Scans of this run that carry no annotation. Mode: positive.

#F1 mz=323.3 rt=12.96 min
294.4 <44>
221.6 <100>
202.6 <3>
202.2 <58>
196.9 <12>
196.8 <34>
196.8 <12>
184.4 <3>
184.0 <4>
138.0 <2>
106.9 <2>
99.3 <3>
87.5 <8>
85.7 <3>
83.0 <6>

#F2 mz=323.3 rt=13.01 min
317.6 <2>
294.4 <5>
294.4 <48>
294.3 <6>
261.2 <3>
243.2 <3>
240.2 <3>
221.6 <100>
213.8 <3>
212.1 <3>
202.3 <16>
202.2 <57>
202.2 <14>
196.9 <10>
196.9 <6>
196.8 <35>
196.8 <9>
196.8 <9>
196.7 <4>
184.4 <4>
148.4 <3>
138.0 <3>
132.9 <3>
129.3 <3>
87.5 <3>
87.5 <9>
83.0 <6>
76.9 <2>

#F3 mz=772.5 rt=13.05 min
737.5 <6>
719.5 <4>
564.5 <6>
564.1 <5>
563.8 <5>
562.6 <3>
562.2 <4>
512.2 <2>
421.8 <3>
405.7 <3>
363.9 <4>
361.4 <4>
361.2 <3>
332.1 <18>
323.3 <28>
312.1 <4>
294.4 <46>
253.0 <3>
250.9 <3>
222.9 <3>
221.7 <3>
221.6 <100>
221.6 <4>
202.8 <2>
202.4 <4>
202.3 <14>
202.2 <56>
202.2 <17>

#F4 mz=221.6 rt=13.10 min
221.6 <100>
202.2 <58>
196.9 <11>
196.8 <33>
196.8 <11>
184.4 <3>
173.9 <3>
125.4 <3>
121.2 <3>
110.1 <2>
89.1 <3>
87.5 <6>
86.1 <2>
83.0 <5>
80.2 <3>
73.6 <13>
72.9 <2>
68.4 <3>
66.0 <2>
54.0 <4>

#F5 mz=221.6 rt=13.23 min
221.6 <100>
202.3 <15>
202.2 <58>
202.2 <14>
202.1 <2>
196.9 <10>
196.9 <6>
196.9 <3>
196.8 <34>
196.8 <7>
196.8 <10>
196.7 <3>
182.8 <3>
175.7 <2>
130.0 <2>
119.0 <3>
110.1 <2>
87.5 <4>
87.5 <6>
87.5 <3>
85.1 <2>
83.0 <5>
76.8 <3>
76.6 <2>
74.7 <2>
73.6 <17>
71.1 <3>
68.7 <2>

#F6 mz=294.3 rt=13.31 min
294.4 <49>
240.1 <2>
221.6 <100>
208.3 <3>
202.2 <61>
196.9 <10>
196.8 <34>
196.8 <11>
111.5 <3>
108.1 <2>
103.3 <3>
87.5 <7>
83.0 <6>
73.6 <18>

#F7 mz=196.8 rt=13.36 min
197.0 <7>
196.9 <8>
196.9 <31>
196.9 <21>
196.9 <11>
196.8 <100>
196.8 <27>
196.8 <35>
160.8 <8>
148.8 <9>
132.5 <8>
129.3 <8>
128.7 <8>
125.8 <8>
116.5 <7>
104.0 <7>
104.0 <7>
91.6 <8>
87.5 <10>
87.5 <24>
87.5 <11>
83.0 <20>
79.1 <8>
74.3 <8>
73.6 <31>
73.6 <31>
55.4 <53>

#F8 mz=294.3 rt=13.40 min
294.4 <4>
294.3 <49>
221.6 <100>
207.7 <3>
203.3 <3>
202.4 <3>
202.3 <16>
202.2 <57>
202.2 <15>
196.9 <4>
196.9 <9>
196.9 <6>
196.9 <6>
196.8 <34>
196.8 <7>
196.8 <10>
184.4 <3>
184.3 <4>
162.1 <3>
161.0 <3>
147.7 <2>
136.4 <2>
89.4 <2>
87.5 <3>
87.5 <7>
87.5 <3>
83.0 <5>
73.6 <14>

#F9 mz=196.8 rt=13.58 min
196.9 <9>
196.9 <33>
196.9 <16>
196.8 <100>
196.8 <7>
196.8 <25>
196.8 <28>
196.7 <10>
184.3 <10>
176.1 <7>
151.0 <7>
143.1 <7>
127.0 <7>
120.3 <9>
117.6 <8>
117.4 <6>
87.5 <10>
87.5 <19>
83.0 <18>
81.0 <7>
73.6 <7>
73.6 <41>
73.6 <18>
73.0 <8>
70.7 <7>
65.7 <6>
55.4 <46>
53.5 <8>

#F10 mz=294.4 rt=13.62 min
294.7 <2>
294.3 <37>
238.1 <3>
221.6 <100>
202.3 <15>
202.2 <57>
202.2 <15>
196.9 <11>
196.8 <35>
196.7 <10>
184.3 <4>
161.1 <2>
159.1 <2>
144.7 <3>
125.8 <3>
112.0 <3>
108.3 <3>
92.3 <2>
87.5 <8>
85.0 <2>
83.0 <5>
79.2 <2>

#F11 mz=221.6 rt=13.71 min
221.6 <100>
202.2 <57>
201.7 <3>
196.9 <8>
196.8 <34>
184.2 <3>
183.6 <3>
164.0 <2>
141.7 <3>
140.1 <2>
138.2 <3>
111.9 <3>
96.2 <2>
87.5 <7>
83.0 <5>
73.6 <12>
54.0 <2>
52.0 <2>

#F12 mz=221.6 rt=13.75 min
221.6 <100>
202.2 <57>
196.9 <11>
196.8 <32>
196.8 <11>
194.9 <2>
184.2 <3>
167.4 <3>
142.1 <2>
133.1 <2>
127.0 <2>
115.0 <3>
90.2 <3>
87.5 <6>
83.0 <6>
73.6 <15>
62.2 <2>
53.5 <3>

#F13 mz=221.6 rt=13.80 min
221.7 <4>
221.6 <100>
202.2 <56>
196.9 <9>
196.8 <34>
196.8 <10>
148.9 <2>
142.6 <2>
139.5 <3>
136.5 <3>
111.2 <3>
98.6 <2>
87.5 <6>
83.0 <6>
73.6 <11>
54.0 <2>

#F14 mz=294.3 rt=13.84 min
294.4 <3>
294.3 <38>
234.8 <3>
221.6 <100>
202.6 <3>
202.3 <15>
202.3 <4>
202.2 <57>
202.2 <14>
202.1 <3>
196.9 <10>
196.9 <6>
196.8 <33>
196.8 <8>
196.8 <11>
196.7 <5>
184.3 <3>
176.7 <3>
133.2 <3>
105.2 <3>
99.6 <3>
98.0 <3>
87.5 <4>
87.5 <6>
83.0 <6>
73.6 <12>
73.6 <7>
73.6 <6>

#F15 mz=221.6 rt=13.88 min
221.6 <100>
202.2 <59>
202.2 <14>
196.9 <11>
196.8 <31>
196.8 <10>
184.4 <3>
148.3 <3>
118.3 <3>
118.0 <3>
96.7 <3>
87.5 <7>
83.0 <7>
77.2 <3>
73.6 <17>
57.1 <2>

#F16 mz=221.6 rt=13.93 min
221.6 <100>
210.1 <3>
202.3 <15>
202.2 <58>
202.2 <15>
197.0 <3>
196.9 <10>
196.9 <9>
196.8 <34>
196.8 <10>
196.8 <9>
196.7 <3>
183.9 <4>
183.7 <4>
147.0 <2>
127.7 <2>
124.4 <3>
112.5 <2>
87.5 <3>
87.5 <7>
87.5 <3>
87.5 <5>
83.0 <6>
75.9 <3>
75.7 <2>
73.6 <14>
63.6 <3>
62.3 <2>

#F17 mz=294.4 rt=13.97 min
294.3 <49>
222.0 <3>
221.6 <100>
202.6 <3>
202.2 <57>
202.2 <16>
196.9 <10>
196.8 <33>
196.8 <9>
184.4 <3>
114.5 <3>
87.5 <7>
83.0 <6>
73.6 <17>

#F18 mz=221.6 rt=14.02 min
221.6 <100>
202.6 <3>
202.2 <58>
196.9 <11>
196.8 <33>
196.8 <10>
184.4 <3>
184.0 <3>
156.1 <2>
137.1 <3>
113.9 <2>
87.5 <7>
83.0 <8>
73.6 <16>
70.3 <3>
61.1 <2>
52.6 <3>

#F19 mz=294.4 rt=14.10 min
294.7 <3>
294.3 <38>
294.3 <13>
294.2 <5>
221.6 <100>
202.6 <3>
202.3 <15>
202.2 <58>
202.2 <15>
196.9 <10>
196.9 <7>
196.8 <35>
196.8 <3>
196.8 <10>
196.8 <10>
196.7 <3>
183.9 <3>
170.4 <2>
148.7 <3>
119.7 <3>
90.2 <3>
87.5 <6>
87.5 <3>
83.0 <6>
73.8 <3>
73.6 <13>
73.6 <4>
73.6 <4>

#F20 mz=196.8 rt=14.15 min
196.9 <29>
196.8 <100>
196.8 <27>
184.4 <14>
156.0 <8>
119.2 <8>
102.4 <8>
96.7 <7>
87.5 <23>
83.0 <14>
73.6 <49>
72.1 <8>
55.4 <49>
54.0 <8>

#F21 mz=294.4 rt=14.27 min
294.4 <5>
294.3 <47>
294.3 <6>
225.6 <3>
221.6 <100>
202.3 <14>
202.2 <59>
202.2 <14>
196.9 <10>
196.9 <7>
196.8 <34>
196.8 <10>
196.8 <10>
186.4 <3>
185.4 <2>
185.1 <2>
184.3 <3>
166.3 <3>
158.5 <2>
101.4 <3>
98.4 <3>
98.0 <2>
87.5 <4>
87.5 <7>
83.0 <6>
73.6 <17>
73.6 <3>

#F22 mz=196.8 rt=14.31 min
197.0 <7>
196.9 <9>
196.9 <28>
196.9 <19>
196.8 <100>
196.8 <21>
196.8 <35>
196.7 <9>
183.9 <10>
156.2 <7>
155.1 <8>
141.1 <9>
111.1 <7>
110.5 <7>
106.3 <7>
92.3 <8>
90.0 <7>
87.5 <21>
87.5 <10>
86.7 <8>
85.3 <6>
83.0 <18>
78.7 <6>
74.0 <7>
73.6 <14>
73.6 <50>
55.4 <53>
54.2 <7>

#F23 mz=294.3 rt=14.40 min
294.4 <5>
294.3 <46>
294.3 <4>
253.9 <3>
239.6 <2>
231.4 <3>
221.6 <100>
202.3 <15>
202.2 <56>
202.2 <6>
202.2 <16>
196.9 <4>
196.9 <9>
196.9 <8>
196.8 <33>
196.8 <8>
196.8 <11>
184.4 <3>
184.3 <4>
118.3 <3>
115.3 <2>
108.9 <3>
88.7 <2>
87.5 <3>
87.5 <8>
87.5 <3>
83.0 <7>
73.6 <13>

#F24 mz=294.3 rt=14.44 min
294.4 <3>
294.3 <48>
275.9 <3>
273.6 <3>
221.6 <5>
221.6 <100>
221.6 <5>
202.3 <16>
202.2 <59>
202.2 <16>
201.0 <2>
196.9 <3>
196.9 <11>
196.9 <7>
196.8 <32>
196.8 <9>
196.8 <10>
196.7 <3>
196.1 <2>
184.8 <2>
184.3 <3>
128.3 <2>
120.8 <2>
101.5 <3>
87.5 <6>
83.0 <7>
79.5 <2>
73.6 <19>

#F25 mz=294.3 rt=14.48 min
294.3 <46>
287.0 <3>
221.6 <100>
202.2 <58>
196.9 <10>
196.8 <34>
196.8 <11>
95.7 <3>
91.3 <2>
87.5 <7>
87.1 <2>
83.0 <5>
75.5 <2>
73.6 <15>
71.6 <2>

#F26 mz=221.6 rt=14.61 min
221.6 <100>
202.2 <57>
196.9 <12>
196.8 <32>
196.8 <10>
189.9 <2>
184.0 <3>
134.0 <3>
129.9 <2>
113.4 <3>
103.3 <2>
101.6 <3>
90.3 <3>
87.5 <4>
87.5 <7>
83.0 <5>
81.0 <2>
73.6 <13>

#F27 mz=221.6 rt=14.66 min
221.6 <100>
202.3 <16>
202.2 <58>
202.2 <14>
196.9 <12>
196.8 <35>
196.8 <9>
196.8 <10>
184.4 <3>
184.2 <3>
141.0 <3>
128.2 <3>
105.4 <3>
104.9 <2>
97.8 <3>
87.5 <4>
87.5 <7>
85.2 <3>
83.0 <4>
73.6 <2>
73.6 <14>
73.6 <5>
67.0 <2>
62.8 <3>
61.6 <3>
53.2 <3>

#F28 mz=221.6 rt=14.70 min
221.6 <100>
215.4 <3>
202.4 <3>
202.3 <15>
202.2 <59>
202.2 <16>
196.9 <10>
196.9 <7>
196.8 <35>
196.8 <10>
196.8 <10>
196.7 <4>
184.0 <3>
155.9 <3>
141.9 <3>
111.3 <2>
96.0 <2>
88.9 <2>
87.5 <3>
87.5 <7>
87.5 <3>
83.0 <7>
74.5 <3>
73.6 <12>
73.0 <3>
59.5 <3>
58.9 <3>
53.4 <3>

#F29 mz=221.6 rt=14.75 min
221.6 <100>
221.6 <3>
202.3 <15>
202.2 <56>
202.2 <3>
202.2 <15>
196.9 <10>
196.9 <5>
196.8 <33>
196.8 <3>
196.8 <7>
196.8 <10>
190.1 <2>
162.6 <2>
125.1 <2>
120.7 <3>
112.2 <3>
90.2 <2>
87.5 <6>
87.5 <4>
83.7 <3>
83.0 <6>
74.6 <3>
73.6 <14>
73.6 <4>
73.6 <3>
66.4 <3>
62.0 <2>

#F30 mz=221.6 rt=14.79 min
221.6 <100>
221.6 <6>
202.3 <16>
202.2 <56>
202.2 <14>
196.9 <10>
196.9 <5>
196.8 <33>
196.8 <7>
196.8 <2>
196.8 <9>
196.7 <3>
183.9 <3>
183.0 <3>
181.1 <2>
154.2 <3>
141.0 <2>
121.9 <3>
95.1 <2>
94.6 <2>
90.2 <3>
87.5 <4>
87.5 <8>
87.5 <3>
83.0 <5>
73.6 <5>
73.6 <17>
68.5 <2>

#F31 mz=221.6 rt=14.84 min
221.7 <4>
221.6 <4>
221.6 <100>
205.6 <2>
202.3 <15>
202.3 <3>
202.2 <58>
202.2 <5>
202.2 <16>
196.9 <11>
196.9 <5>
196.8 <34>
196.8 <8>
196.8 <10>
196.7 <5>
184.2 <3>
141.0 <3>
105.9 <2>
90.1 <3>
87.5 <3>
87.5 <3>
87.5 <7>
83.0 <7>
73.6 <17>
68.4 <3>
64.4 <2>
63.1 <3>
53.4 <3>

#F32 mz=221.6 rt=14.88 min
221.6 <3>
221.6 <100>
221.4 <3>
207.0 <3>
202.3 <13>
202.2 <55>
202.2 <15>
197.9 <2>
196.9 <9>
196.9 <7>
196.9 <3>
196.8 <34>
196.8 <9>
196.8 <10>
196.7 <3>
184.2 <3>
172.7 <3>
147.7 <3>
141.0 <3>
140.7 <2>
138.8 <2>
126.6 <2>
87.5 <8>
83.0 <5>
78.8 <3>
73.6 <18>
64.2 <2>
52.3 <2>

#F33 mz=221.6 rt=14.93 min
221.6 <100>
207.8 <3>
202.3 <16>
202.2 <57>
202.2 <16>
196.9 <10>
196.9 <7>
196.9 <5>
196.8 <32>
196.8 <6>
196.8 <11>
196.5 <3>
191.2 <3>
184.2 <4>
184.0 <3>
173.9 <3>
141.0 <3>
91.9 <3>
87.5 <6>
87.5 <4>
83.0 <7>
76.1 <2>
73.6 <15>
68.8 <3>
65.9 <2>
62.9 <3>
58.0 <2>
56.3 <2>

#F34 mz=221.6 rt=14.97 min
221.6 <100>
202.3 <14>
202.3 <3>
202.3 <3>
202.2 <60>
202.2 <4>
202.2 <17>
196.9 <3>
196.9 <9>
196.9 <7>
196.9 <3>
196.8 <34>
196.8 <8>
196.8 <11>
193.0 <3>
184.2 <3>
184.1 <3>
183.7 <3>
176.1 <3>
114.0 <3>
101.8 <3>
87.5 <3>
87.5 <6>
87.5 <4>
83.0 <5>
73.6 <15>
53.7 <3>
52.2 <2>

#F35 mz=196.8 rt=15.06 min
196.9 <34>
196.9 <22>
196.8 <100>
196.8 <20>
196.8 <36>
196.7 <13>
196.7 <12>
184.2 <10>
183.4 <8>
154.9 <7>
151.4 <9>
142.0 <7>
90.0 <8>
87.9 <7>
87.5 <11>
87.5 <9>
87.5 <18>
87.5 <11>
83.0 <19>
81.3 <9>
75.1 <8>
73.6 <18>
73.6 <44>
67.7 <9>
58.7 <8>
55.4 <48>

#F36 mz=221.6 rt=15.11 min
221.6 <100>
202.2 <59>
196.9 <12>
196.8 <34>
196.8 <11>
157.3 <3>
140.9 <3>
121.7 <3>
95.4 <3>
90.9 <2>
87.5 <5>
87.5 <4>
83.0 <6>
73.6 <14>

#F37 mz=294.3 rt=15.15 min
294.3 <8>
294.3 <46>
221.6 <5>
221.6 <100>
221.6 <4>
202.3 <15>
202.3 <5>
202.2 <56>
202.2 <15>
196.9 <10>
196.9 <7>
196.8 <34>
196.8 <9>
196.8 <11>
196.7 <4>
184.2 <3>
177.8 <3>
147.7 <3>
146.9 <3>
141.0 <3>
102.2 <3>
99.5 <3>
87.5 <7>
87.5 <4>
83.0 <6>
77.8 <3>
73.6 <14>
73.6 <5>

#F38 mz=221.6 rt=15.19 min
221.6 <100>
209.9 <2>
202.4 <3>
202.3 <14>
202.3 <3>
202.2 <57>
202.2 <15>
197.0 <3>
196.9 <10>
196.9 <8>
196.8 <34>
196.8 <9>
196.8 <10>
196.7 <3>
196.7 <4>
184.1 <4>
168.6 <2>
160.9 <3>
152.4 <2>
117.7 <3>
114.3 <3>
105.4 <3>
87.5 <7>
83.0 <6>
73.6 <6>
73.6 <16>
73.6 <4>
61.7 <3>

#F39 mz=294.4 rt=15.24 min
294.3 <47>
294.3 <4>
294.3 <4>
221.6 <100>
221.6 <8>
202.3 <15>
202.3 <57>
202.2 <15>
196.9 <11>
196.9 <6>
196.8 <32>
196.8 <4>
196.8 <10>
196.8 <9>
183.5 <3>
167.5 <3>
167.2 <3>
151.8 <3>
119.7 <3>
111.7 <3>
103.3 <3>
87.5 <3>
87.5 <6>
83.0 <4>
82.8 <3>
81.2 <3>
73.6 <15>
73.6 <3>

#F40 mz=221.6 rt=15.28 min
221.6 <100>
202.3 <57>
202.2 <14>
196.9 <10>
196.8 <33>
196.8 <11>
183.9 <3>
170.1 <2>
147.7 <3>
145.6 <2>
143.2 <2>
113.8 <2>
92.5 <3>
87.5 <6>
83.0 <6>
73.6 <13>
54.1 <3>
50.2 <2>

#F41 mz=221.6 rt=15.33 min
221.6 <6>
221.6 <100>
202.3 <13>
202.3 <58>
202.2 <14>
196.9 <2>
196.9 <10>
196.9 <6>
196.9 <3>
196.8 <33>
196.8 <8>
196.8 <9>
196.7 <4>
184.1 <3>
139.6 <3>
138.4 <2>
136.6 <3>
98.0 <2>
87.5 <4>
87.5 <2>
87.5 <7>
87.5 <3>
87.5 <3>
86.0 <2>
83.0 <7>
73.6 <15>
69.6 <2>
61.8 <3>

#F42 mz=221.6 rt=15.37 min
221.6 <100>
202.3 <16>
202.3 <4>
202.3 <56>
202.2 <3>
202.2 <16>
196.9 <9>
196.9 <5>
196.8 <34>
196.8 <8>
196.8 <11>
196.7 <3>
184.1 <3>
183.5 <3>
133.9 <2>
131.0 <2>
110.7 <3>
90.2 <3>
87.5 <3>
87.5 <7>
83.0 <5>
73.6 <3>
73.6 <5>
73.6 <13>
73.6 <3>
68.1 <3>
59.8 <2>
57.9 <3>

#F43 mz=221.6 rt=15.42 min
221.6 <100>
202.3 <14>
202.3 <57>
202.2 <3>
202.2 <16>
196.9 <10>
196.9 <8>
196.9 <3>
196.8 <33>
196.8 <8>
196.8 <10>
196.7 <4>
196.7 <5>
191.7 <2>
188.2 <2>
186.8 <2>
184.1 <4>
170.2 <2>
96.8 <2>
87.5 <3>
87.5 <6>
83.0 <5>
79.9 <2>
79.6 <2>
77.8 <2>
73.6 <17>
65.3 <3>
53.4 <3>

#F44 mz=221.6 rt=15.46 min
221.6 <100>
202.3 <14>
202.3 <4>
202.3 <58>
202.2 <15>
196.9 <3>
196.9 <10>
196.9 <7>
196.8 <33>
196.8 <9>
196.8 <10>
196.7 <3>
184.1 <3>
183.7 <3>
183.4 <4>
157.3 <3>
111.3 <3>
87.8 <3>
87.5 <3>
87.5 <3>
87.5 <7>
83.0 <5>
73.6 <11>
73.6 <10>
73.6 <6>
73.6 <3>
58.0 <3>
54.0 <3>

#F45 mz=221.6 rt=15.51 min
221.6 <100>
215.8 <2>
202.3 <15>
202.3 <57>
202.2 <3>
202.2 <15>
196.9 <10>
196.9 <5>
196.8 <33>
196.8 <3>
196.8 <8>
196.8 <10>
196.7 <3>
184.1 <3>
183.7 <3>
179.3 <2>
120.2 <3>
112.7 <3>
95.9 <3>
87.5 <3>
87.5 <7>
87.5 <3>
85.8 <2>
83.0 <6>
73.6 <7>
73.6 <15>
73.6 <5>
53.2 <3>

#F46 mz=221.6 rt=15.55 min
221.6 <100>
202.4 <3>
202.3 <15>
202.3 <57>
202.2 <14>
197.0 <2>
196.9 <5>
196.9 <10>
196.9 <5>
196.9 <3>
196.8 <34>
196.8 <9>
196.8 <10>
196.7 <3>
155.2 <3>
154.8 <3>
141.0 <3>
124.6 <3>
111.0 <3>
87.5 <8>
87.5 <4>
85.9 <3>
83.0 <3>
81.4 <2>
79.5 <3>
74.6 <2>
73.6 <13>
62.4 <2>

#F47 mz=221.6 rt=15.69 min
221.6 <100>
202.3 <15>
202.3 <59>
202.2 <15>
196.9 <9>
196.9 <7>
196.9 <35>
196.8 <4>
196.8 <9>
196.8 <10>
186.3 <3>
184.1 <3>
144.0 <3>
143.9 <3>
141.3 <3>
140.9 <3>
123.6 <3>
123.5 <3>
90.2 <3>
90.0 <3>
87.5 <4>
87.5 <7>
87.5 <3>
83.0 <6>
80.4 <3>
73.6 <5>
73.6 <15>
73.6 <5>

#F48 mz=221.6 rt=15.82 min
221.6 <100>
221.5 <4>
202.3 <15>
202.3 <57>
202.2 <15>
198.2 <2>
196.9 <3>
196.9 <10>
196.9 <5>
196.8 <35>
196.8 <8>
196.8 <10>
196.8 <4>
196.7 <3>
142.7 <3>
140.6 <3>
125.5 <3>
108.0 <3>
87.5 <7>
87.5 <3>
87.0 <3>
83.0 <6>
82.2 <3>
79.9 <3>
73.6 <16>
69.4 <3>
69.3 <3>
52.4 <3>

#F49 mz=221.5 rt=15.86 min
221.5 <100>
202.3 <15>
202.3 <56>
202.2 <15>
199.5 <3>
196.9 <3>
196.9 <8>
196.9 <7>
196.9 <3>
196.8 <34>
196.8 <7>
196.8 <10>
196.7 <3>
183.8 <3>
167.3 <3>
129.3 <3>
115.6 <3>
87.5 <3>
87.5 <8>
86.0 <2>
83.0 <6>
73.6 <3>
73.6 <3>
73.6 <16>
73.6 <4>
73.6 <4>
58.1 <3>
55.6 <2>

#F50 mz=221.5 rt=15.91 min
221.6 <6>
221.5 <100>
221.5 <5>
221.5 <3>
202.3 <16>
202.3 <3>
202.3 <58>
202.2 <17>
202.1 <4>
196.9 <3>
196.9 <9>
196.9 <8>
196.9 <4>
196.8 <33>
196.8 <9>
196.8 <10>
196.8 <4>
183.9 <3>
182.1 <3>
126.0 <2>
106.3 <2>
105.4 <3>
97.6 <3>
87.5 <4>
87.5 <5>
87.5 <4>
83.0 <7>
73.6 <18>

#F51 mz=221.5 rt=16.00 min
221.6 <3>
221.5 <100>
221.5 <3>
221.4 <3>
202.3 <16>
202.3 <57>
202.2 <13>
196.9 <11>
196.9 <6>
196.9 <32>
196.8 <9>
196.8 <10>
196.8 <3>
189.0 <2>
184.1 <3>
174.1 <2>
122.6 <3>
115.5 <3>
87.6 <3>
87.5 <3>
87.5 <6>
87.5 <4>
83.0 <6>
75.7 <3>
73.6 <17>
67.1 <2>
62.1 <3>
59.7 <3>

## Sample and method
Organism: Actinomycetes
Dataset: T ISH SEVEN STRAIN MODELLING
Repository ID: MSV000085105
